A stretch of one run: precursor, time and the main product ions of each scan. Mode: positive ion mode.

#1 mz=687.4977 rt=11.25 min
279.1084 999
280.1118 146
281.1124 22
355.1813 21
684.4566 24
684.5168 41
685.4379 607
685.5605 49
687.4989 859

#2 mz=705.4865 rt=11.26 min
149.1087 7
162.9776 8
175.1277 6
260.1541 8
283.0770 10
301.0927 7
311.2549 7
321.1604 11
322.1690 8
339.2763 10
375.1708 6
495.2662 31
496.2712 9
551.3290 42
552.3179 7
565.4605 7
566.4747 15
607.3934 30
608.3881 7
637.5195 6
663.4498 20
664.4606 9
702.4938 7
702.5646 37
703.0052 8
703.5258 31
703.5812 21
705.4860 999

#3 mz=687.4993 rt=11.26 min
181.0640 21
279.1084 999
280.1129 139
684.5108 59
685.4375 713
685.5691 31
687.5010 687

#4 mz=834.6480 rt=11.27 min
90.9480 11
158.9464 14
205.0639 13
301.2112 15
564.4630 16
565.4573 30
566.4572 11
567.4560 18
672.5991 12
689.4972 13
705.4904 22
706.4975 25
709.5414 13
709.5760 13
779.5170 14
789.4906 13
790.4821 11
830.6607 17
831.6199 73
831.6978 15
832.6008 25
834.6483 999

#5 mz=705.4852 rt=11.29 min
111.0927 10
123.0575 10
147.0917 8
179.1214 10
201.1500 10
227.1632 11
255.1994 11
279.1511 9
301.0888 11
311.2572 10
333.1935 13
353.2769 10
377.3113 10
410.3779 9
439.1959 12
446.3038 10
495.2627 49
496.2674 10
512.2827 13
551.3260 38
552.3274 18
565.4515 12
566.4573 66
567.4441 10
607.3878 36
608.4001 15
635.5460 11
663.4497 35
664.4485 11
701.5678 10
702.5602 53
703.3726 13
703.4736 16
703.5307 32
703.6291 13
705.4850 999

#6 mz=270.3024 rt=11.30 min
83.0546 21
102.1023 21
107.0592 18
119.0613 28
131.0643 18
184.1873 23
185.1124 17
186.2042 324
187.1270 18
187.2042 39
226.2376 93
227.2397 18
230.1235 16
268.1332 15
268.2835 16
270.3023 999

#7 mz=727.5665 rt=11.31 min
291.1826 16
301.1656 23
319.1786 793
320.1815 146
321.1811 22
349.1865 18
563.4514 17
588.5287 43
589.5334 17
685.4358 197
686.4427 92
687.4444 30
724.5690 46
725.5180 16
725.5997 34
727.5667 999

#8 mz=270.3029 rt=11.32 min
83.0552 25
102.1008 29
105.0177 30
175.1350 21
181.0631 20
184.1864 57
186.2020 268
187.2050 54
226.2360 142
254.2353 39
268.2468 24
270.3026 999

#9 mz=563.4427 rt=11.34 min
107.0583 12
109.0386 9
119.0596 13
121.0776 9
135.0909 7
149.1118 12
150.0798 7
159.0984 10
163.0894 9
175.0906 7
181.0671 17
183.0931 7
226.9383 9
251.1175 8
264.2572 16
265.0937 10
282.2673 12
291.1494 10
307.1931 100
308.1942 25
309.2101 29
310.2975 12
335.1708 9
560.3898 12
560.5170 159
561.3229 12
561.3670 23
561.4028 23
561.4799 14
561.5232 29
563.4416 999

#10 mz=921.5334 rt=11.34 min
551.2632 63
552.2661 70
553.2782 20
565.1950 28
566.2041 23
583.2106 38
593.1907 65
595.2009 21
607.2542 27
625.2213 999
626.2258 435
627.2192 367
628.2224 112
629.2250 29
639.2821 38
642.2264 114
643.2333 563
644.2328 205
645.2339 192
646.2279 80
903.5256 115
904.5273 68
905.5199 54
906.5317 24
917.6615 23
918.5914 51
919.6921 710
921.5373 162

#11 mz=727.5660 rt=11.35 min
104.0811 26
319.1366 14
319.1781 623
320.1806 153
321.1821 15
349.1888 35
369.3482 14
383.3555 22
428.3670 30
685.4377 183
686.4421 81
687.4501 25
724.5935 70
725.4899 18
725.5346 19
725.5973 34
727.5669 999

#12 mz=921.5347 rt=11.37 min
551.2640 93
552.2712 72
565.1973 39
566.2002 20
582.2020 24
583.2109 43
593.1965 75
594.1990 43
595.1953 26
621.2755 23
625.2210 999
626.2240 421
627.2202 337
628.2243 121
639.2815 50
640.2874 29
642.2249 107
643.2325 432
644.2371 160
645.2290 141
646.2366 36
903.5269 99
904.5233 67
905.5233 51
906.5225 24
918.5872 39
919.5974 30
919.6891 176
921.5362 101

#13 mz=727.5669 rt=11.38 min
90.9504 27
104.0803 45
147.1051 23
161.1112 26
165.0675 18
196.0829 29
233.1036 21
319.1785 720
320.1808 136
347.1737 20
349.1874 105
357.1565 22
357.1917 22
361.2218 29
363.1743 23
383.3564 45
428.3620 26
552.4954 19
593.4934 19
601.4422 27
659.5293 21
685.3461 18
685.4350 371
686.4416 192
687.4590 29
688.4752 26
724.4846 21
724.5969 117
725.4937 42
725.5899 43
727.5663 999

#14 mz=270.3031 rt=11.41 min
69.0367 32
85.0346 17
133.0792 17
135.0956 24
184.1865 51
186.2022 226
187.2063 55
226.2367 200
268.2465 25
270.3022 999

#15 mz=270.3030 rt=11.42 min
69.0402 23
83.0557 47
85.0703 30
102.1013 22
119.0601 27
186.2041 399
187.2078 61
226.2355 93
227.2407 34
230.1218 28
254.2363 36
268.2535 33
270.3025 999

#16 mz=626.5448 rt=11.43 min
84.9983 63
99.0150 25
109.0763 13
131.0612 13
135.0932 13
144.0814 14
191.1607 26
209.1742 15
247.0771 11
265.1372 13
290.2121 14
297.1917 17
300.2170 29
307.1414 12
309.1558 19
311.2115 30
337.1548 12
355.0597 31
356.0583 11
541.0129 31
542.0231 12
559.0178 14
623.0361 108
623.5147 23
624.0275 42
624.3735 12
624.4041 15
624.5219 60
626.5468 999

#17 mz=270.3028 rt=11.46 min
83.0572 30
102.0997 32
110.0706 24
128.1209 19
159.0962 26
184.1845 31
186.2022 372
226.2364 148
230.1297 21
268.2468 37
270.3022 999

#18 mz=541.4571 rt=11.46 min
109.0762 27
136.0492 17
169.0827 21
256.2542 19
264.2602 23
282.2690 20
284.2794 20
300.3187 59
301.3252 17
325.1366 17
538.6022 20
539.2563 25
539.3222 18
539.5657 16
541.4548 999

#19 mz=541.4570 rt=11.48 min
109.0735 26
158.9447 55
195.0795 24
200.9328 32
204.0423 56
221.0986 24
237.0961 53
253.0927 26
256.2498 54
282.2693 73
283.2674 54
295.1460 25
300.3130 41
499.2683 53
538.4249 26
541.4559 999

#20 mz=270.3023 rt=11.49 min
83.0549 23
102.1003 33
114.1017 29
186.2031 294
187.0817 21
187.2059 33
226.2375 196
227.2423 23
254.2354 23
268.2498 35
270.3029 999

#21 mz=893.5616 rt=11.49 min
538.2265 21
539.2399 999
540.2418 345
541.2430 77
583.2258 22
614.2469 53
615.2596 204
616.2601 72
617.2664 23
893.5598 309

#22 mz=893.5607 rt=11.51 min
538.2313 38
539.2401 999
540.2435 431
541.2448 56
583.2319 32
615.2557 262
616.2567 101
617.2631 26
893.5583 334

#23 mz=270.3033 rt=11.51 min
83.0559 27
102.0986 31
184.1870 45
186.2025 409
187.2058 53
213.1010 21
214.0938 21
226.2385 177
227.2424 30
268.2531 35
270.3024 999

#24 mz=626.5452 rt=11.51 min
84.9996 31
99.0171 67
123.0189 17
135.0973 12
144.0782 13
149.0212 14
233.1345 11
239.2249 16
241.1300 12
251.0787 14
269.0366 12
271.2557 15
297.1952 14
300.2205 44
311.2118 25
344.3489 14
369.1868 18
370.2939 14
409.2166 12
411.2299 12
541.0208 11
623.0322 131
623.2638 12
623.3690 13
623.5235 71
624.0365 73
624.2737 12
624.5204 77
626.5479 999

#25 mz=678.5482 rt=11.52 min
101.0442 22
121.0753 24
135.0594 22
135.0953 25
161.1107 22
179.1213 24
206.1356 31
220.1508 32
296.1699 29
304.2560 24
331.2541 229
332.2555 76
339.1794 25
351.1676 23
358.3006 160
359.3009 30
360.3108 42
361.2805 29
419.2874 23
421.3169 25
422.3016 567
423.2990 135
424.3086 48
495.2604 23
614.5494 247
615.5540 105
616.5521 39
675.5233 135
675.5931 112
676.0437 22
676.5284 120
676.5920 100
678.5493 999

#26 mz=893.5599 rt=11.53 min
538.2297 28
539.2400 999
540.2447 398
541.2463 55
570.2615 27
583.2343 28
615.2585 197
616.2615 108
893.5612 242

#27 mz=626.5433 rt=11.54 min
84.9992 46
90.9474 10
99.0183 30
123.0899 11
137.1084 10
145.0843 10
178.1046 10
191.1559 10
223.0481 14
226.9312 11
237.0945 18
241.1321 13
245.0963 16
247.1538 11
253.2454 16
255.1177 10
271.0792 10
291.1414 11
295.1399 13
297.1967 14
300.2217 19
311.2072 31
334.9358 10
370.2870 13
394.9666 14
559.0192 11
559.1255 13
623.0312 101
623.3882 15
623.5223 42
624.0368 52
624.5255 75
626.5476 999

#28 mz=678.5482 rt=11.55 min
69.0348 44
137.0372 38
158.9417 40
209.0631 43
220.1511 61
237.0988 33
277.2071 39
311.2977 42
327.2167 34
331.2527 163
332.2584 59
358.2995 177
359.3088 58
407.3030 40
422.3013 378
423.2985 157
424.3126 61
461.2902 40
551.3210 33
607.5386 56
614.5460 184
615.5509 180
675.5057 85
675.5571 121
676.5820 113
678.5480 999

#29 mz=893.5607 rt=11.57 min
539.2396 999
540.2437 297
541.2491 50
542.2446 29
583.2336 39
614.2516 49
615.2551 248
616.2603 69
893.5601 273

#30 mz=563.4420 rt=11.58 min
93.0417 18
107.0620 64
117.0457 25
119.0599 29
133.0414 18
135.0932 22
145.0807 29
147.0954 19
149.0770 22
149.1082 22
158.9442 47
161.0747 20
163.0872 20
207.0858 16
209.0606 16
224.1367 17
226.9353 47
276.2217 22
282.2650 16
285.2100 22
304.2525 70
305.2538 18
306.2534 19
307.1917 62
308.1960 25
310.2989 39
326.2051 18
332.2745 33
425.2269 17
560.4424 30
560.5135 384
561.1332 16
561.2910 29
561.3801 58
561.5142 145
563.4407 999

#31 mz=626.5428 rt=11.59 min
84.9991 70
90.9466 15
99.0165 28
100.0215 18
122.0082 13
144.0794 13
179.0860 14
222.0936 21
226.9361 16
261.0984 17
279.1073 15
297.2017 13
300.2268 32
300.3188 15
301.2241 15
311.2079 15
318.2377 13
355.1895 12
371.2527 12
377.1848 15
393.9685 14
476.9839 12
478.9845 16
533.3011 15
541.0123 25
559.0184 18
623.0364 126
623.3118 15
623.4939 13
623.5826 20
624.0322 64
624.3445 13
624.4057 16
624.5172 29
626.5466 999

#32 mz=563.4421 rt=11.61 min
90.9489 17
109.0743 21
123.0950 25
131.0630 19
132.9641 18
145.0807 26
147.0927 24
158.9404 18
161.0762 40
175.1288 16
184.1049 21
187.1293 21
191.0510 19
195.0800 22
209.0614 18
211.0454 17
264.2578 20
285.2073 25
305.2492 23
307.1909 116
308.1900 20
309.2020 26
325.2086 24
403.1829 17
505.2726 24
520.2797 16
559.5171 17
560.5197 263
561.1142 17
561.2682 24
561.2944 27
561.3934 39
561.4866 64
561.5218 86
563.4416 999

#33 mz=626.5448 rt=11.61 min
85.0001 55
90.9506 12
99.0176 46
121.0373 13
177.1398 12
178.1463 24
222.0951 19
235.0816 12
253.1309 15
261.0957 32
263.1143 12
271.2498 15
277.1293 21
297.1965 15
300.2219 23
311.2126 19
355.0623 16
365.1842 12
371.2491 12
541.0052 21
623.0323 145
623.3795 23
624.0344 39
624.5177 26
626.5462 999

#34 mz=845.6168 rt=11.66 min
177.1054 11
195.0840 13
197.0624 10
207.0815 17
235.0801 15
269.1870 9
279.0729 55
297.0840 53
351.1685 10
375.2432 9
673.4677 51
674.4660 12
709.5649 22
729.5662 10
730.5385 15
732.5410 10
733.4921 43
734.4913 27
735.4887 13
770.5288 10
781.6026 14
785.6017 76
786.6006 35
787.5842 21
799.6168 10
841.6547 17
842.6531 104
843.4357 9
843.5090 15
843.6552 83
845.6161 999

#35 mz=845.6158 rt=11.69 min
161.0762 19
207.0834 25
217.0692 24
235.0852 17
237.0950 11
261.0613 13
279.0734 132
280.0763 18
297.0850 93
298.0894 18
339.1716 13
355.0651 12
365.1866 11
377.1422 11
527.4169 11
561.3274 12
604.3637 12
621.3582 15
662.4941 11
673.4805 40
709.5634 23
710.5743 17
733.4985 34
734.4835 19
776.6345 13
785.5938 86
786.5976 44
788.6055 19
842.6503 93
843.6580 94
845.6177 999

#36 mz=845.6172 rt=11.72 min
128.1187 13
193.0652 11
207.0844 22
217.0730 18
218.0720 11
226.9397 11
235.0784 20
251.0772 26
251.1129 14
261.0664 13
279.0719 95
297.0851 152
337.1592 14
371.1716 15
373.1913 14
561.3228 21
673.4722 34
674.4789 22
709.5677 30
730.5219 18
733.5031 54
734.5018 18
735.4824 10
781.6832 12
785.5938 61
786.5963 35
787.6094 15
842.6514 103
843.6385 55
845.6138 999

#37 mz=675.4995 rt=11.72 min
186.1323 24
223.0785 23
226.1673 21
257.2093 24
279.1057 30
293.1245 999
294.1292 167
295.1292 23
307.1781 21
317.0647 22
381.3442 39
422.2975 21
613.4359 23
614.5468 94
615.4626 27
672.5072 26
672.5602 41
673.5311 43
673.5791 38
675.4982 757

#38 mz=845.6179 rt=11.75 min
189.0769 13
207.0830 11
209.0983 9
217.0693 20
226.9356 18
233.0673 10
235.0799 17
261.0636 17
279.0727 136
280.0738 24
297.0867 94
298.0879 16
355.1744 10
481.2289 11
561.3505 19
673.4692 18
675.4734 19
709.5535 14
710.5643 20
731.5225 18
733.4919 11
734.4933 25
779.6415 10
785.5933 74
786.5858 17
842.5869 12
842.6599 35
843.6529 55
845.6179 999

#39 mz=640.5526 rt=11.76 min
69.0386 32
84.9989 104
90.9495 26
97.0354 42
97.0768 38
133.0778 46
151.1268 27
175.1292 28
177.1446 48
181.0271 30
195.1572 52
226.9321 30
297.1932 221
298.2017 39
299.2036 30
309.1194 27
311.1413 26
323.1318 54
337.1531 29
624.5302 30
637.5363 83
638.5364 271
640.5494 999

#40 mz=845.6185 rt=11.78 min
128.1174 28
207.0878 19
223.0649 16
224.1849 32
226.9358 19
233.0684 26
251.0771 19
261.0659 22
279.0744 176
297.0851 138
298.0912 21
410.2133 16
673.4685 27
674.4677 20
709.5643 16
733.4831 38
781.6187 19
785.6005 60
786.5942 47
842.6481 34
843.5657 20
843.6578 26
845.6151 999

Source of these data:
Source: Sarcophyton trocheliophorum
Instrument: maXis
Method: C18 reverse phase, ESI positive, maXis
Latitude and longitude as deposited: 7.70 N, 134.56 E
Material: soft coral crude extract
Extract: dichloromethane-methanol (1:1)
Dataset: Sarcophyton coral samples from Palau
MassIVE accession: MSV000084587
